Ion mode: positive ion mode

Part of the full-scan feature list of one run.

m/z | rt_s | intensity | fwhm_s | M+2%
494.457 | 1029 | 3.1e1 | 3 | -
686.205 | 1029 | 2.5e1 | 5 | -
186.148 | 1029 | 2.2e1 | 4 | -
665.653 | 1029 | 5.6e1 | 3 | -
522.496 | 1029 | 4.6e1 | 10 | -
684.204 | 1029 | 4.5e1 | 6 | -
561.499 | 1029 | 4.4e1 | 7 | -
730.713 | 1029 | 4.2e1 | 5 | -
535.483 | 1029 | 3.8e1 | 5 | -
146.980 | 1029 | 3.0e1 | 30 | -
662.648 | 1030 | 9.4e1 | 9 | -
591.563 | 1030 | 5.6e1 | 10 | -
567.558 | 1030 | 5.4e1 | 13 | -
696.656 | 1030 | 4.7e1 | 4 | -
615.549 | 1030 | 4.5e1 | 8 | -
583.590 | 1030 | 4.0e1 | 9 | -
712.671 | 1030 | 3.7e1 | 4 | -
962.572 | 1030 | 3.4e1 | 3 | -
681.606 | 1030 | 3.2e1 | 3 | -
625.525 | 1030 | 3.0e1 | 3 | -
678.672 | 1030 | 8.9e1 | 12 | -
624.627 | 1030 | 8.7e1 | 9 | -
442.294 | 1030 | 7.8e1 | 10 | -
607.589 | 1030 | 6.9e1 | 8 | -
520.485 | 1030 | 4.4e1 | 12 | -
859.602 | 1030 | 3.9e1 | 10 | -
561.508 | 1030 | 3.6e1 | 9 | -
182.193 | 1030 | 3.3e1 | 8 | -
723.663 | 1030 | 2.3e1 | 4 | -
664.664 | 1031 | 9.3e1 | 12 | -
568.575 | 1031 | 9.2e1 | 18 | -
658.611 | 1031 | 6.9e1 | 5 | -
420.318 | 1031 | 6.0e1 | 5 | -
714.672 | 1031 | 4.7e1 | 3 | -
670.611 | 1031 | 4.2e1 | 6 | -
556.577 | 1031 | 3.9e1 | 11 | -
625.640 | 1031 | 3.9e1 | 7 | -
182.189 | 1031 | 3.4e1 | 20 | -
604.575 | 1032 | 8.9e1 | 14 | -
590.562 | 1032 | 8.1e1 | 8 | -
576.539 | 1032 | 7.8e1 | 13 | -
524.511 | 1032 | 6.4e1 | 40 | -
614.560 | 1032 | 4.8e1 | 5 | -
613.523 | 1032 | 4.4e1 | 5 | -
599.530 | 1032 | 3.6e1 | 8 | -
422.340 | 1032 | 3.3e1 | 6 | -
575.409 | 1032 | 3.1e1 | 2 | -
571.476 | 1032 | 2.7e1 | 9 | -
752.706 | 1032 | 2.4e1 | 8 | -
646.625 | 1032 | 8.8e1 | 5 | -
674.646 | 1032 | 8.6e1 | 10 | -
602.556 | 1032 | 6.6e1 | 3 | -
588.544 | 1032 | 6.5e1 | 32 | -
614.540 | 1032 | 5.4e1 | 3 | -
560.511 | 1032 | 5.1e1 | 17 | -
526.528 | 1032 | 5.1e1 | 21 | -
734.699 | 1032 | 4.8e1 | 4 | -
575.521 | 1032 | 4.4e1 | 16 | -
586.518 | 1032 | 4.3e1 | 6 | -
584.611 | 1032 | 3.9e1 | 8 | -
669.600 | 1032 | 3.8e1 | 16 | -
555.571 | 1032 | 3.5e1 | 7 | -
758.730 | 1032 | 2.6e1 | 8 | -
651.548 | 1032 | 2.4e1 | 8 | -
197.974 | 1032 | 2.3e1 | 10 | -
827.402 | 1032 | 2.2e1 | 11 | -
605.902 | 1032 | 2.1e1 | 5 | -
718.694 | 1033 | 5.8e1 | 7 | -
573.516 | 1033 | 3.5e1 | 7 | -
619.442 | 1033 | 3.1e1 | 11 | -
507.463 | 1033 | 2.4e1 | 17 | -
304.973 | 1033 | 3.2e1 | 12 | -
525.522 | 1033 | 2.9e1 | 4 | -
504.448 | 1033 | 2.4e1 | 4 | -
741.698 | 1033 | 2.4e1 | 6 | -
867.419 | 1033 | 2.1e1 | 5 | -
554.563 | 1034 | 7.7e1 | 9 | -
652.663 | 1034 | 7.5e1 | 14 | -
579.553 | 1034 | 6.4e1 | 10 | -
617.567 | 1034 | 6.0e1 | 14 | -
673.630 | 1034 | 5.1e1 | 9 | -
670.630 | 1034 | 4.9e1 | 3 | -
724.687 | 1034 | 4.0e1 | 4 | -
537.517 | 1034 | 3.5e1 | 8 | -
527.535 | 1034 | 2.8e1 | 4 | -
217.105 | 1034 | 2.6e1 | 7 | -
564.543 | 1034 | 8.6e1 | 14 | -
690.667 | 1034 | 7.0e1 | 6 | -
688.664 | 1034 | 6.5e1 | 20 | -
704.680 | 1034 | 5.9e1 | 10 | -
443.330 | 1034 | 5.8e1 | 11 | -
597.611 | 1034 | 4.5e1 | 11 | -
362.925 | 1034 | 4.4e1 | 13 | -
506.461 | 1034 | 3.2e1 | 7 | -
514.529 | 1034 | 2.8e1 | 8 | -
498.896 | 1034 | 2.5e1 | 7 | -
616.567 | 1035 | 7.9e1 | 6 | -
540.537 | 1035 | 6.7e1 | 7 | -
574.533 | 1035 | 5.9e1 | 7 | -
686.650 | 1035 | 5.8e1 | 27 | -
603.555 | 1035 | 5.8e1 | 9 | -
822.532 | 1035 | 5.6e1 | 4 | -
522.489 | 1035 | 4.8e1 | 6 | -
539.527 | 1035 | 4.5e1 | 13 | -
712.655 | 1035 | 3.8e1 | 4 | -
355.282 | 1035 | 3.5e1 | 16 | -
535.493 | 1035 | 3.5e1 | 10 | -
229.142 | 1035 | 3.4e1 | 12 | -
549.501 | 1035 | 3.3e1 | 6 | -
464.385 | 1035 | 2.7e1 | 6 | -
660.635 | 1035 | 8.5e1 | 18 | -
633.607 | 1035 | 6.4e1 | 4 | -
720.700 | 1035 | 6.4e1 | 4 | -
591.552 | 1035 | 5.9e1 | 10 | -
615.556 | 1035 | 4.7e1 | 8 | -
691.687 | 1035 | 4.2e1 | 4 | -
685.616 | 1035 | 3.1e1 | 7 | -
559.499 | 1035 | 2.8e1 | 8 | -
729.681 | 1035 | 2.5e1 | 8 | -
528.542 | 1035 | 2.5e1 | 7 | -
647.621 | 1036 | 7.2e1 | 7 | -
629.560 | 1036 | 5.2e1 | 4 | -
572.511 | 1036 | 4.6e1 | 11 | -
401.928 | 1036 | 2.8e1 | 3 | -
567.559 | 1036 | 5.5e1 | 3 | -
600.542 | 1036 | 5.2e1 | 20 | -
704.695 | 1036 | 5.2e1 | 4 | -
742.694 | 1036 | 3.5e1 | 6 | -
511.491 | 1036 | 3.0e1 | 4 | -
934.510 | 1036 | 2.6e1 | 5 | -
566.888 | 1036 | 2.6e1 | 10 | -
480.448 | 1036 | 2.2e1 | 6 | -
638.647 | 1037 | 8.6e1 | 17 | -
574.526 | 1037 | 7.0e1 | 36 | -
621.604 | 1037 | 6.8e1 | 21 | -
420.322 | 1037 | 3.7e1 | 5 | -
598.628 | 1037 | 3.5e1 | 3 | -
521.480 | 1037 | 3.2e1 | 12 | -
547.489 | 1037 | 3.0e1 | 9 | -
525.512 | 1037 | 2.9e1 | 5 | -
607.590 | 1037 | 7.6e1 | 10 | -
593.569 | 1037 | 7.5e1 | 25 | -
469.921 | 1037 | 3.9e1 | 14 | -
657.586 | 1037 | 3.8e1 | 5 | -
559.490 | 1037 | 3.0e1 | 4 | -
687.651 | 1037 | 2.9e1 | 3 | -
544.465 | 1037 | 2.6e1 | 8 | -
664.665 | 1038 | 8.1e1 | 7 | -
550.529 | 1038 | 7.7e1 | 19 | -
581.571 | 1038 | 7.0e1 | 8 | -
554.554 | 1038 | 6.8e1 | 6 | -
631.588 | 1038 | 6.0e1 | 5 | -
399.311 | 1038 | 5.9e1 | 16 | -
675.648 | 1038 | 4.9e1 | 16 | -
457.307 | 1038 | 2.6e1 | 3 | -
326.880 | 1038 | 2.2e1 | 15 | -
564.537 | 1038 | 9.0e1 | 6 | -
602.552 | 1038 | 6.8e1 | 6 | -
671.608 | 1038 | 4.1e1 | 5 | -
539.538 | 1038 | 4.1e1 | 4 | -
740.683 | 1038 | 3.2e1 | 5 | -
575.406 | 1038 | 2.9e1 | 4 | -
265.962 | 1039 | 8.6e1 | 21 | -
678.666 | 1039 | 8.3e1 | 23 | -
605.580 | 1039 | 6.2e1 | 6 | -
714.669 | 1039 | 4.2e1 | 5 | -
520.480 | 1039 | 4.0e1 | 6 | -
613.544 | 1039 | 3.4e1 | 5 | -
633.598 | 1039 | 7.8e1 | 11 | -
589.539 | 1039 | 4.4e1 | 8 | -
551.521 | 1039 | 4.4e1 | 3 | -
747.662 | 1039 | 3.3e1 | 7 | -
750.769 | 1039 | 3.1e1 | 5 | -
505.449 | 1039 | 2.8e1 | 2 | -
514.530 | 1039 | 2.3e1 | 4 | -
556.472 | 1039 | 2.2e1 | 9 | -
656.601 | 1040 | 5.8e1 | 4 | -
586.527 | 1040 | 5.0e1 | 12 | -
748.726 | 1040 | 4.8e1 | 4 | -
570.589 | 1040 | 4.0e1 | 19 | -
811.496 | 1040 | 3.8e1 | 3 | -
605.894 | 1040 | 2.4e1 | 5 | -
530.469 | 1040 | 2.3e1 | 6 | -
648.639 | 1040 | 9.0e1 | 5 | -
562.528 | 1040 | 8.0e1 | 23 | -
158.965 | 1040 | 7.1e1 | 10 | -
690.685 | 1040 | 5.7e1 | 7 | -
536.508 | 1040 | 5.6e1 | 9 | -
661.638 | 1040 | 5.3e1 | 6 | -
597.607 | 1040 | 4.5e1 | 10 | -
728.696 | 1040 | 4.4e1 | 6 | -
487.362 | 1040 | 4.4e1 | 8 | -
401.939 | 1040 | 3.8e1 | 4 | -
504.437 | 1040 | 2.4e1 | 4 | -
544.487 | 1040 | 2.3e1 | 4 | -
768.739 | 1040 | 2.2e1 | 5 | -
638.639 | 1041 | 9.1e1 | 4 | -
644.591 | 1041 | 8.4e1 | 4 | -
672.627 | 1041 | 6.7e1 | 9 | -
665.658 | 1041 | 5.4e1 | 6 | -
496.480 | 1041 | 4.4e1 | 17 | -
566.888 | 1041 | 3.4e1 | 6 | -
541.546 | 1041 | 3.2e1 | 5 | -
215.126 | 1041 | 2.7e1 | 3 | -
692.694 | 1041 | 7.8e1 | 13 | -
708.683 | 1041 | 6.1e1 | 5 | -
685.627 | 1041 | 4.3e1 | 5 | -
679.694 | 1041 | 3.8e1 | 5 | -
701.658 | 1041 | 3.8e1 | 8 | -
654.680 | 1041 | 3.6e1 | 5 | -
626.648 | 1041 | 3.4e1 | 5 | -
584.501 | 1041 | 3.1e1 | 3 | -
582.585 | 1042 | 9.0e1 | 12 | -
660.629 | 1042 | 8.3e1 | 4 | -
552.542 | 1042 | 7.9e1 | 17 | -
614.552 | 1042 | 5.9e1 | 9 | -
698.655 | 1042 | 4.4e1 | 4 | -
469.926 | 1042 | 3.6e1 | 4 | -
500.511 | 1042 | 2.6e1 | 8 | -
616.575 | 1042 | 7.4e1 | 9 | -
649.630 | 1042 | 7.1e1 | 11 | -
609.608 | 1042 | 5.9e1 | 6 | -
587.513 | 1042 | 5.5e1 | 9 | -
659.613 | 1042 | 5.0e1 | 4 | -
639.653 | 1042 | 4.8e1 | 3 | -
547.500 | 1042 | 4.5e1 | 6 | -
643.583 | 1042 | 4.4e1 | 8 | -
182.187 | 1042 | 4.2e1 | 6 | -
626.542 | 1042 | 3.8e1 | 7 | -
532.483 | 1042 | 3.1e1 | 9 | -
712.674 | 1042 | 3.0e1 | 5 | -
498.899 | 1042 | 2.8e1 | 6 | -
498.499 | 1042 | 2.8e1 | 22 | -
523.496 | 1042 | 2.8e1 | 10 | -
352.354 | 1043 | 7.8e1 | 3 | -
602.558 | 1043 | 7.5e1 | 5 | -
579.553 | 1043 | 6.6e1 | 9 | -
455.312 | 1043 | 4.9e1 | 9 | -
563.532 | 1043 | 4.4e1 | 7 | -
689.655 | 1043 | 4.2e1 | 3 | -
746.725 | 1043 | 4.1e1 | 10 | -
304.968 | 1043 | 3.2e1 | 7 | -
483.456 | 1043 | 2.2e1 | 5 | -
644.604 | 1043 | 7.4e1 | 9 | -
550.526 | 1043 | 7.1e1 | 8 | -
536.515 | 1043 | 7.1e1 | 20 | -
718.693 | 1043 | 5.5e1 | 6 | -
535.492 | 1043 | 3.8e1 | 17 | -
569.574 | 1043 | 3.8e1 | 12 | -
525.505 | 1043 | 3.2e1 | 4 | -
702.674 | 1044 | 5.2e1 | 4 | -
680.690 | 1044 | 5.1e1 | 3 | -
657.600 | 1044 | 4.6e1 | 11 | -
455.306 | 1044 | 3.9e1 | 10 | -
687.517 | 1044 | 3.3e1 | 8 | -
542.551 | 1044 | 3.2e1 | 6 | -
401.935 | 1044 | 2.9e1 | 4 | -
766.725 | 1044 | 2.7e1 | 5 | -
673.883 | 1044 | 2.3e1 | 5 | -
664.651 | 1044 | 8.6e1 | 4 | -
630.585 | 1044 | 7.3e1 | 7 | -
595.587 | 1044 | 6.5e1 | 4 | -
522.499 | 1044 | 5.2e1 | 25 | -
563.522 | 1044 | 4.8e1 | 11 | -
567.558 | 1044 | 4.8e1 | 7 | -
722.699 | 1044 | 4.6e1 | 5 | -
561.503 | 1044 | 3.9e1 | 13 | -
703.686 | 1044 | 3.5e1 | 4 | -
762.736 | 1044 | 2.7e1 | 4 | -
642.580 | 1045 | 5.9e1 | 10 | -
560.514 | 1045 | 5.1e1 | 16 | -
700.664 | 1045 | 5.0e1 | 11 | -
539.530 | 1045 | 4.1e1 | 18 | -
536.505 | 1045 | 5.9e1 | 5 | -
629.569 | 1045 | 4.8e1 | 11 | -
326.342 | 1045 | 4.6e1 | 3 | -
673.634 | 1045 | 4.5e1 | 7 | -
732.738 | 1045 | 3.7e1 | 4 | -
537.510 | 1045 | 3.7e1 | 14 | -
584.512 | 1045 | 3.4e1 | 4 | -
598.624 | 1045 | 3.0e1 | 4 | -
578.557 | 1046 | 8.8e1 | 12 | -
765.441 | 1046 | 6.9e1 | 4 | -
623.625 | 1046 | 6.1e1 | 16 | -
933.499 | 1046 | 5.3e1 | 5 | -
600.538 | 1046 | 5.0e1 | 7 | -
747.400 | 1046 | 3.7e1 | 4 | -
584.610 | 1046 | 3.0e1 | 6 | -
934.484 | 1046 | 2.7e1 | 3 | -
816.568 | 1046 | 2.7e1 | 6 | -
886.606 | 1046 | 2.2e1 | 5 | -
820.582 | 1046 | 8.7e1 | 3 | -
725.401 | 1046 | 8.3e1 | 4 | -
905.516 | 1046 | 8.2e1 | 3 | -
787.442 | 1046 | 7.5e1 | 3 | -
862.593 | 1046 | 7.0e1 | 3 | -
839.455 | 1046 | 5.1e1 | 4 | -
796.511 | 1046 | 4.9e1 | 4 | -
671.614 | 1046 | 4.6e1 | 9 | -
510.499 | 1046 | 4.5e1 | 37 | -
598.526 | 1046 | 3.9e1 | 3 | -
846.574 | 1046 | 3.6e1 | 2 | -
1023.662 | 1046 | 3.4e1 | 4 | -
717.694 | 1046 | 3.1e1 | 4 | -
965.429 | 1046 | 3.0e1 | 4 | -
544.480 | 1046 | 2.3e1 | 3 | -
660.636 | 1047 | 7.9e1 | 5 | -
788.463 | 1047 | 7.0e1 | 4 | -
705.384 | 1047 | 4.7e1 | 4 | -
587.521 | 1047 | 4.5e1 | 11 | -
759.396 | 1047 | 4.1e1 | 3 | -
229.141 | 1047 | 3.1e1 | 6 | -
824.520 | 1047 | 2.6e1 | 4 | -
646.621 | 1047 | 9.3e1 | 7 | -
548.510 | 1047 | 6.2e1 | 23 | -
714.674 | 1047 | 4.6e1 | 8 | -
1222.758 | 1047 | 3.7e1 | 4 | -
572.517 | 1047 | 3.7e1 | 5 | -
960.560 | 1047 | 3.4e1 | 4 | -
692.687 | 1048 | 7.0e1 | 9 | -
621.610 | 1048 | 6.2e1 | 11 | -
682.632 | 1048 | 5.8e1 | 3 | -
601.525 | 1048 | 5.5e1 | 7 | -
677.655 | 1048 | 4.6e1 | 5 | -
746.697 | 1048 | 4.2e1 | 6 | -
556.576 | 1048 | 3.7e1 | 11 | -
511.497 | 1048 | 2.9e1 | 12 | -
578.560 | 1048 | 9.3e1 | 21 | -
564.544 | 1048 | 8.7e1 | 9 | -
662.640 | 1048 | 8.2e1 | 5 | -
538.528 | 1048 | 7.7e1 | 36 | -
581.574 | 1048 | 6.5e1 | 17 | -
671.601 | 1048 | 4.3e1 | 4 | -
612.633 | 1048 | 4.1e1 | 11 | -
655.587 | 1048 | 4.0e1 | 4 | -
681.596 | 1048 | 2.8e1 | 3 | -
590.557 | 1049 | 8.9e1 | 30 | -
664.664 | 1049 | 8.6e1 | 11 | -
638.643 | 1049 | 8.5e1 | 15 | -
576.540 | 1049 | 8.1e1 | 23 | -
616.574 | 1049 | 7.6e1 | 8 | -
708.664 | 1049 | 5.5e1 | 3 | -
575.513 | 1049 | 5.3e1 | 9 | -
700.655 | 1049 | 4.9e1 | 5 | -
625.630 | 1049 | 4.3e1 | 6 | -
961.566 | 1049 | 3.5e1 | 17 | -
773.766 | 1049 | 2.1e1 | 5 | -
730.693 | 1049 | 5.3e1 | 9 | -
553.544 | 1049 | 4.8e1 | 14 | -
520.474 | 1049 | 3.6e1 | 7 | -
687.635 | 1049 | 3.5e1 | 7 | -
571.489 | 1049 | 3.2e1 | 3 | -
742.701 | 1049 | 2.9e1 | 5 | -
709.639 | 1049 | 2.8e1 | 4 | -
686.513 | 1049 | 2.8e1 | 5 | -
102.089 | 1049 | 2.3e1 | 10 | -
610.621 | 1050 | 8.9e1 | 5 | -
644.590 | 1050 | 8.0e1 | 6 | -
609.602 | 1050 | 7.5e1 | 8 | -
659.610 | 1050 | 5.6e1 | 7 | -
670.618 | 1050 | 5.1e1 | 28 | -
589.542 | 1050 | 4.9e1 | 7 | -
696.669 | 1050 | 4.8e1 | 7 | -
563.526 | 1050 | 4.6e1 | 11 | -
599.517 | 1050 | 3.9e1 | 8 | -
685.618 | 1050 | 3.8e1 | 3 | -
525.513 | 1050 | 3.1e1 | 16 | -
758.728 | 1050 | 2.7e1 | 4 | -
593.578 | 1050 | 6.9e1 | 7 | -
591.559 | 1050 | 6.9e1 | 10 | -
441.297 | 1050 | 6.6e1 | 11 | -
663.650 | 1050 | 6.6e1 | 17 | -
526.520 | 1050 | 4.9e1 | 7 | -
508.477 | 1050 | 4.2e1 | 5 | -
689.657 | 1050 | 4.1e1 | 5 | -
683.618 | 1050 | 4.0e1 | 3 | -
532.478 | 1050 | 3.8e1 | 11 | -
703.659 | 1050 | 3.6e1 | 3 | -
506.465 | 1050 | 2.8e1 | 10 | -
464.405 | 1050 | 2.4e1 | 4 | -
673.869 | 1050 | 2.4e1 | 5 | -
660.633 | 1051 | 8.5e1 | 8 | -
633.604 | 1051 | 7.6e1 | 18 | -
603.556 | 1051 | 6.5e1 | 13 | -
626.608 | 1051 | 5.9e1 | 3 | -
724.680 | 1051 | 4.2e1 | 13 | -
533.481 | 1051 | 3.5e1 | 7 | -
558.492 | 1051 | 3.4e1 | 6 | -
519.456 | 1051 | 2.7e1 | 5 | -
822.530 | 1051 | 9.1e1 | 8 | -
662.650 | 1051 | 8.6e1 | 6 | -
568.571 | 1051 | 8.3e1 | 16 | -
628.569 | 1051 | 6.0e1 | 36 | -
617.571 | 1051 | 5.4e1 | 9 | -
643.579 | 1051 | 5.0e1 | 16 | -
710.670 | 1051 | 4.6e1 | 13 | -
584.598 | 1051 | 4.2e1 | 8 | -
547.492 | 1051 | 3.5e1 | 6 | -
557.466 | 1051 | 3.0e1 | 6 | -
304.972 | 1051 | 2.9e1 | 11 | -
